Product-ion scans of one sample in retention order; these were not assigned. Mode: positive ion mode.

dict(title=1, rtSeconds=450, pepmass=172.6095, peaks=[(106.964, 0.48), (110.013, 0.61), (112.009, 0.50), (116.934, 0.45), (120.976, 0.50), (132.007, 0.57), (134.942, 1.00), (150.012, 0.46), (154.973, 0.50), (156.962, 0.51)])

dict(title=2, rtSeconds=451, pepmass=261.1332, peaks=[(131.090, 0.36), (134.946, 0.36), (146.074, 0.39), (173.928, 0.45), (196.908, 0.46), (201.948, 0.59), (214.928, 0.42), (218.939, 0.85), (236.948, 1.00), (254.956, 0.72)])

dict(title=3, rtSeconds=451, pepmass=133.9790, peaks=[(88.952, 0.16), (93.073, 0.27), (106.966, 0.33), (120.085, 0.41), (120.945, 0.30), (120.971, 0.15), (121.089, 1.00), (122.070, 0.23), (122.850, 0.20), (124.977, 0.66)])

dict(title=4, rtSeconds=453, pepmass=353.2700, peaks=[(103.024, 0.51), (131.006, 0.43), (212.925, 1.00), (232.936, 0.46), (251.047, 0.46), (252.851, 0.45), (261.059, 0.42), (283.882, 0.43), (292.929, 0.52), (294.905, 0.75)])

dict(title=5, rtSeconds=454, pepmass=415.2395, peaks=[(95.091, 0.20), (123.035, 0.16), (125.017, 0.18), (131.005, 0.17), (295.198, 0.49), (313.210, 0.49), (314.204, 0.22), (331.217, 1.00), (332.228, 0.32), (413.282, 0.24)])

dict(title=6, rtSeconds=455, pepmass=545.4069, peaks=[(135.006, 0.06), (145.013, 0.05), (199.068, 0.05), (214.916, 0.05), (292.204, 0.06), (300.161, 0.05), (386.476, 0.06), (461.823, 0.08), (490.984, 0.06), (545.407, 1.00)])

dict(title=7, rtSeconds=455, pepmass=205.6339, peaks=[(112.993, 0.40), (130.956, 0.41), (131.005, 1.00), (132.926, 0.47), (147.971, 0.48), (149.013, 0.41), (164.950, 0.42), (164.968, 0.49), (182.980, 0.57), (185.089, 0.40)])

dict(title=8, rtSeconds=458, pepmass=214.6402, peaks=[(120.997, 0.41), (131.004, 0.44), (138.947, 0.44), (146.101, 0.40), (147.983, 0.47), (149.015, 0.48), (156.962, 0.41), (183.088, 0.45), (191.941, 1.00), (201.948, 0.49)])

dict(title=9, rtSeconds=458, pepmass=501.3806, peaks=[(121.105, 0.35), (282.917, 0.31), (295.206, 0.36), (314.213, 0.36), (348.695, 0.32), (393.259, 0.30), (397.180, 0.31), (443.154, 0.41), (471.193, 0.31), (501.383, 1.00)])

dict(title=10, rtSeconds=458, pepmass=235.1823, peaks=[(98.976, 0.19), (112.987, 0.31), (116.933, 0.19), (131.001, 1.00), (142.952, 0.18), (146.968, 0.17), (149.012, 0.64), (161.932, 0.17), (165.959, 0.22), (198.924, 0.29)])

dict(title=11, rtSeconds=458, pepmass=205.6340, peaks=[(95.089, 0.13), (112.992, 0.20), (119.000, 0.12), (125.988, 0.12), (131.003, 1.00), (146.074, 0.12), (149.013, 0.61), (156.922, 0.17), (167.022, 0.12), (185.053, 0.11)])

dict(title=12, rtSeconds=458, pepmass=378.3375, peaks=[(107.964, 0.35), (131.003, 0.49), (172.992, 0.40), (223.048, 0.53), (295.196, 0.34), (310.082, 0.42), (313.208, 1.00), (329.194, 0.36), (331.218, 0.55), (378.341, 0.55)])

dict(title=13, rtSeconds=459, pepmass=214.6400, peaks=[(95.085, 0.21), (100.992, 0.20), (102.968, 0.36), (112.989, 0.41), (115.020, 0.20), (131.003, 1.00), (131.964, 0.23), (132.008, 0.21), (133.000, 0.21), (149.011, 0.31)])

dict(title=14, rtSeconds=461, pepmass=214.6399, peaks=[(109.101, 0.38), (112.995, 0.27), (125.984, 0.24), (131.003, 1.00), (131.953, 0.20), (135.055, 0.22), (149.012, 0.46), (156.051, 0.22), (198.134, 0.20), (200.949, 0.24)])

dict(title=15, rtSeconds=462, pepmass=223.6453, peaks=[(98.975, 0.23), (109.101, 0.27), (111.118, 0.15), (131.004, 1.00), (134.941, 0.27), (149.012, 0.39), (157.017, 0.15), (158.970, 0.29), (201.996, 0.15), (207.033, 0.16)])

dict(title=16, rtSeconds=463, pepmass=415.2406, peaks=[(177.002, 0.30), (267.165, 0.39), (280.896, 0.32), (295.202, 1.00), (313.208, 0.72), (314.220, 0.42), (331.218, 0.58), (336.879, 0.33), (365.265, 0.35), (413.300, 0.31)])

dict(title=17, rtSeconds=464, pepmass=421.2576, peaks=[(109.101, 0.56), (125.001, 0.58), (240.920, 1.00), (242.928, 0.58), (247.089, 0.65), (304.893, 0.53), (337.219, 0.58), (358.873, 0.82), (361.248, 0.56), (383.069, 0.62)])

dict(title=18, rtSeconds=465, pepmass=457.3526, peaks=[(139.076, 0.22), (246.996, 0.20), (268.879, 0.23), (269.143, 0.22), (289.137, 0.23), (313.210, 0.42), (343.195, 0.32), (372.851, 0.22), (391.147, 0.18), (457.354, 1.00)])

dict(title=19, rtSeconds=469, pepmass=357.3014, peaks=[(74.927, 0.70), (97.098, 0.55), (121.103, 1.00), (126.011, 0.61), (131.001, 0.65), (233.894, 0.59), (290.910, 0.56), (295.880, 0.61), (299.899, 0.55), (328.385, 0.61)])

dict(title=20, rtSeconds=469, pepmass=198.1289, peaks=[(120.954, 0.28), (138.955, 0.32), (140.960, 0.52), (153.952, 0.32), (156.964, 0.51), (158.972, 0.51), (168.959, 0.29), (174.974, 1.00), (174.998, 0.29), (176.980, 0.34)])

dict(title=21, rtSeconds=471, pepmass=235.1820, peaks=[(107.075, 0.97), (116.971, 0.68), (140.916, 0.68), (158.930, 0.82), (182.937, 0.86), (200.943, 1.00), (201.917, 0.86), (216.928, 0.68), (218.941, 0.95), (221.087, 0.83)])

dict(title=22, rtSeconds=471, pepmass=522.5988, peaks=[(184.077, 0.11), (224.917, 0.11), (245.219, 0.10), (269.914, 0.10), (320.952, 0.10), (324.025, 0.13), (358.967, 0.13), (381.275, 0.12), (392.861, 0.11), (522.602, 1.00)])

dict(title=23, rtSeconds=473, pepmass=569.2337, peaks=[(117.959, 0.12), (226.961, 0.15), (321.223, 0.09), (346.910, 0.12), (412.302, 0.09), (423.822, 0.10), (525.219, 0.10), (525.336, 0.15), (547.817, 0.10), (569.234, 1.00)])

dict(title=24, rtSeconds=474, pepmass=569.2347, peaks=[(300.899, 0.06), (346.021, 0.07), (371.162, 0.06), (406.283, 0.08), (415.217, 0.08), (473.676, 0.06), (503.802, 0.06), (525.340, 0.06), (551.765, 0.07), (569.237, 1.00)])

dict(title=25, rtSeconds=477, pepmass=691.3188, peaks=[(184.075, 0.28), (383.061, 0.18), (452.415, 0.20), (506.871, 0.16), (506.947, 0.17), (518.772, 0.17), (550.849, 0.17), (553.248, 0.17), (554.281, 0.21), (691.320, 1.00)])

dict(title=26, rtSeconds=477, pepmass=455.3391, peaks=[(107.971, 0.37), (165.088, 0.36), (249.162, 0.30), (257.911, 0.31), (341.247, 0.34), (351.906, 0.35), (369.236, 0.31), (385.284, 0.29), (397.232, 0.30), (455.339, 1.00)])

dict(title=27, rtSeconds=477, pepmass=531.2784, peaks=[(119.087, 1.00), (135.080, 0.22), (197.076, 0.23), (262.953, 0.24), (263.135, 0.31), (298.123, 0.21), (298.945, 0.26), (390.875, 0.26), (492.780, 0.22), (529.293, 0.22)])

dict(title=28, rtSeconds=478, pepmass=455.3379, peaks=[(242.916, 0.15), (292.906, 0.14), (310.923, 0.08), (340.224, 0.08), (349.818, 0.08), (389.087, 0.08), (394.839, 0.10), (397.247, 0.08), (426.308, 0.11), (455.338, 1.00)])

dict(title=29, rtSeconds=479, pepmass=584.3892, peaks=[(159.108, 0.37), (200.956, 0.41), (257.160, 0.37), (456.322, 0.38), (458.851, 0.50), (488.808, 0.39), (508.795, 0.39), (510.228, 0.36), (532.471, 0.43), (584.389, 1.00)])

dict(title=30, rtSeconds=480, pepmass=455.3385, peaks=[(125.070, 0.16), (126.902, 0.19), (147.118, 0.15), (294.932, 0.14), (314.213, 0.19), (315.156, 0.14), (329.259, 0.15), (346.362, 0.17), (435.325, 0.13), (455.341, 1.00)])

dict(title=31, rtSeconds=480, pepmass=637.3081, peaks=[(227.053, 0.06), (251.132, 0.06), (393.087, 0.15), (394.099, 0.07), (525.184, 0.19), (526.191, 0.09), (581.246, 1.00), (582.251, 0.31), (583.258, 0.18), (637.309, 0.28)])

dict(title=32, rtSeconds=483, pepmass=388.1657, peaks=[(145.051, 0.55), (147.120, 0.46), (161.128, 0.44), (212.922, 0.56), (345.210, 1.00), (346.206, 0.45), (352.874, 0.53), (363.230, 0.46), (365.158, 0.56), (373.335, 0.45)])

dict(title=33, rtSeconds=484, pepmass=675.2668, peaks=[(237.094, 0.37), (255.115, 0.33), (332.140, 0.33), (428.835, 0.38), (467.141, 0.45), (502.789, 0.38), (563.793, 0.35), (581.247, 1.00), (637.306, 1.00), (659.283, 0.39)])

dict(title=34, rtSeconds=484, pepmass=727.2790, peaks=[(373.247, 0.29), (493.549, 0.31), (497.821, 0.29), (549.183, 0.29), (566.797, 0.32), (574.776, 0.30), (593.248, 0.29), (659.294, 1.00), (660.287, 0.46), (668.506, 0.32)])

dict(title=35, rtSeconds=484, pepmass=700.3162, peaks=[(289.923, 0.07), (368.285, 0.07), (414.272, 0.08), (468.846, 0.08), (525.208, 0.08), (552.761, 0.07), (582.253, 0.10), (659.293, 1.00), (660.297, 0.44), (661.299, 0.21)])

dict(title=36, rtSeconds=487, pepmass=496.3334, peaks=[(150.068, 0.50), (158.965, 0.86), (226.955, 0.71), (261.072, 0.57), (266.911, 0.59), (288.931, 0.48), (311.152, 0.49), (431.843, 0.55), (494.586, 0.47), (496.338, 1.00)])

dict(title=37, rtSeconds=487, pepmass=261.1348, peaks=[(98.976, 0.48), (115.961, 0.55), (135.003, 0.71), (145.016, 0.46), (170.957, 0.50), (200.945, 0.51), (218.943, 0.52), (219.943, 0.61), (236.952, 1.00), (253.950, 0.42)])

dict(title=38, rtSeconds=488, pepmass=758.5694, peaks=[(184.074, 1.00), (185.075, 0.13), (235.195, 0.19), (388.302, 0.16), (496.343, 0.14), (523.599, 0.15), (571.531, 0.16), (659.291, 0.17), (756.466, 0.15), (756.559, 0.13)])

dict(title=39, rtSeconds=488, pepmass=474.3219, peaks=[(100.046, 0.26), (292.912, 0.24), (307.225, 0.27), (342.878, 0.28), (390.848, 0.23), (406.299, 0.26), (453.139, 0.25), (464.354, 0.23), (472.377, 0.27), (474.319, 1.00)])

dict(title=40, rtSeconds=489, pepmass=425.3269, peaks=[(208.203, 0.64), (222.905, 1.00), (240.925, 0.69), (288.924, 0.71), (297.876, 0.67), (329.891, 0.77), (337.208, 0.73), (342.837, 0.87), (352.877, 0.79), (366.868, 0.93)])

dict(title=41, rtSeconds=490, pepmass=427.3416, peaks=[(157.024, 0.18), (183.028, 0.20), (299.179, 0.20), (311.303, 0.21), (319.200, 0.19), (361.858, 0.22), (385.308, 0.19), (387.264, 0.19), (416.308, 0.21), (427.337, 1.00)])

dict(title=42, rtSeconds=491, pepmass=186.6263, peaks=[(102.955, 0.26), (109.032, 0.34), (134.097, 0.26), (138.954, 0.29), (143.994, 0.21), (149.121, 1.00), (155.063, 0.20), (163.008, 0.29), (171.095, 0.39)])

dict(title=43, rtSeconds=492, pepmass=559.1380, peaks=[(168.109, 0.09), (251.091, 0.09), (294.949, 0.10), (301.213, 1.00), (302.217, 0.35), (317.169, 0.09), (319.221, 0.10), (378.835, 0.09), (437.833, 0.09), (559.132, 0.23)])

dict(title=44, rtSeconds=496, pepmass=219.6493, peaks=[(95.087, 0.18), (109.099, 0.25), (112.992, 0.27), (116.984, 0.32), (131.002, 1.00), (133.032, 0.15), (135.945, 0.15), (149.015, 0.67), (167.025, 0.22), (200.931, 0.16)])

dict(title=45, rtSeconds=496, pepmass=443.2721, peaks=[(112.992, 0.18), (303.189, 0.14), (323.228, 0.55), (324.229, 0.23), (327.229, 0.12), (341.239, 1.00), (342.240, 0.27), (359.250, 0.62), (360.250, 0.18), (378.262, 0.11)])

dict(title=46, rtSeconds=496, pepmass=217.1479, peaks=[(98.976, 0.43), (112.994, 0.42), (113.147, 0.12), (119.003, 0.15), (131.003, 1.00), (140.920, 0.12), (149.015, 0.56), (149.058, 0.23), (149.075, 0.06), (167.024, 0.16)])

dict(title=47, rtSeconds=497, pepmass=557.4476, peaks=[(112.030, 0.05), (223.047, 0.04), (245.159, 0.14), (378.293, 1.00), (378.797, 0.50), (379.295, 0.23), (379.801, 0.04), (380.285, 0.05), (382.289, 0.04), (474.821, 0.04)])

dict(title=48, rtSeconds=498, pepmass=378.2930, peaks=[(112.029, 1.00), (158.966, 0.14), (184.075, 0.09), (223.050, 0.42), (229.212, 0.10), (241.052, 0.09), (245.160, 0.30), (323.230, 0.11), (325.241, 0.10), (341.237, 0.21)])

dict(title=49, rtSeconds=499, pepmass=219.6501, peaks=[(98.978, 0.59), (112.993, 0.31), (116.932, 0.36), (131.002, 1.00), (132.001, 0.36), (149.016, 0.25), (150.017, 0.33), (151.106, 0.40), (152.956, 0.27), (167.020, 0.25)])

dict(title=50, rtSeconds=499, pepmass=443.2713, peaks=[(151.047, 0.35), (162.944, 0.30), (291.134, 0.33), (295.207, 0.30), (323.227, 0.95), (324.223, 0.43), (341.237, 1.00), (343.375, 0.34), (359.250, 0.59), (441.321, 0.48)])

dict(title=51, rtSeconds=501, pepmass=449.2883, peaks=[(137.019, 0.46), (236.124, 0.41), (275.181, 0.47), (319.193, 0.36), (329.246, 0.57), (341.232, 0.46), (345.237, 0.45), (359.288, 0.42), (381.302, 1.00), (382.298, 0.55)])

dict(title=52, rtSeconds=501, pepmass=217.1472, peaks=[(95.087, 0.22), (98.980, 0.31), (109.101, 0.29), (112.994, 0.52), (131.001, 1.00), (137.135, 0.23), (149.012, 0.54), (167.032, 0.28), (174.120, 0.21), (184.964, 0.39)])

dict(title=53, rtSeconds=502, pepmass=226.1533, peaks=[(93.072, 0.28), (97.065, 0.41), (112.995, 0.34), (131.001, 1.00), (137.135, 0.44), (148.973, 0.30), (149.013, 0.40), (171.118, 0.32), (178.996, 0.44), (190.041, 0.37)])

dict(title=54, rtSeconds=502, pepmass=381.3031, peaks=[(109.104, 0.43), (112.030, 1.00), (116.075, 0.41), (131.004, 0.94), (132.006, 0.53), (323.228, 0.59), (324.241, 0.54), (341.234, 0.90), (359.244, 0.56), (360.248, 0.44)])

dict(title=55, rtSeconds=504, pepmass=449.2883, peaks=[(137.023, 0.18), (158.970, 0.20), (165.057, 0.19), (318.852, 0.18), (329.244, 0.69), (346.243, 0.19), (363.234, 0.18), (369.255, 0.18), (381.301, 1.00), (385.261, 0.18)])

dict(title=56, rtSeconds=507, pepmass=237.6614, peaks=[(95.091, 0.17), (109.101, 0.24), (112.995, 0.28), (121.105, 0.20), (128.106, 0.19), (131.003, 1.00), (132.009, 0.25), (152.113, 0.21), (167.027, 0.25), (200.142, 0.19)])

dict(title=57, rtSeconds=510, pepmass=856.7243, peaks=[(184.077, 1.00), (226.965, 0.16), (310.923, 0.15), (312.209, 0.19), (499.154, 0.19), (595.344, 0.16), (627.431, 0.15), (632.311, 0.19), (854.721, 0.28), (856.715, 0.17)])

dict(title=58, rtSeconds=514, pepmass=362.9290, peaks=[(158.965, 1.00), (194.934, 0.48), (263.166, 0.48), (279.220, 0.51), (291.113, 0.73), (300.886, 0.92), (309.056, 0.64), (312.244, 0.71), (320.296, 0.50), (361.237, 0.52)])

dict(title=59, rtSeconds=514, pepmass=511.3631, peaks=[(139.084, 0.12), (238.961, 0.15), (254.890, 0.10), (283.795, 0.10), (287.157, 0.13), (287.316, 0.11), (384.839, 0.09), (386.849, 0.11), (400.841, 0.10), (511.363, 1.00)])

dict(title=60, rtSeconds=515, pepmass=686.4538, peaks=[(150.090, 0.54), (183.214, 0.47), (288.931, 0.44), (327.157, 0.43), (570.811, 0.42), (602.035, 0.56), (641.805, 0.45), (644.000, 0.46), (675.978, 0.45), (686.450, 1.00)])

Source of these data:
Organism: Homo sapiens
Instrument: maXis
Preparation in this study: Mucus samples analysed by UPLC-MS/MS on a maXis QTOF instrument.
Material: lung mucus (sputum)
Data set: CF sinusitis samples
